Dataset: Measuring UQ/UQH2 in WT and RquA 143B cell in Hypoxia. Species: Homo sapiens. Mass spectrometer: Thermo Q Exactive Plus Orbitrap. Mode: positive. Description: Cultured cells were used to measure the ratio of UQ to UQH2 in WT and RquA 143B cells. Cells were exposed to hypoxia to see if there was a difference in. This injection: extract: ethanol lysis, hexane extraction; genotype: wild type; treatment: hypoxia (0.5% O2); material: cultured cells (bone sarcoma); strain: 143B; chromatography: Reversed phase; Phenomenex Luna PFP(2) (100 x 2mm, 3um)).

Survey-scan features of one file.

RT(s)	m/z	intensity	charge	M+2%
120	785.070	5.1e4	-	-
120	767.053	4.2e4	-	-
120	860.501	1.7e5	-	-
120	765.582	9.4e4	-	-
120	842.731	7.5e4	1	-
120	802.064	6.9e4	-	-
120	804.541	6.7e4	-	-
120	876.556	6.0e4	-	-
120	850.525	5.2e4	-	-
120	874.557	4.2e4	-	-
120	604.530	7.6e4	-	-
120	728.560	6.2e4	-	-
120	781.055	5.9e4	-	-
120	807.080	5.1e4	-	-
120	818.718	3.8e4	-	-
120	776.052	4.1e4	-	-
120	648.460	3.7e4	-	-
120	845.533	7.8e4	-	-
120	871.553	4.1e4	-	-
120	890.527	3.8e4	-	-
120	818.604	8.5e4	-	-
120	616.633	6.8e4	-	-
120	856.591	6.3e4	-	-
120	765.568	7.4e4	-	-
120	889.553	5.6e4	-	-
120	782.062	4.0e4	-	-
121	788.054	6.6e4	-	-
121	805.561	5.3e4	-	-
121	850.533	5.2e4	-	-
121	787.077	4.9e4	-	-
121	857.577	3.6e4	-	-
121	870.552	6.8e4	-	-
121	773.068	5.2e4	-	-
121	797.064	3.7e4	-	-
121	801.660	1.2e5	-	-
121	795.066	6.0e4	-	-
121	835.617	5.5e4	-	-
121	803.639	4.4e4	-	-
121	864.515	3.9e4	-	-
121	862.515	6.0e4	-	-
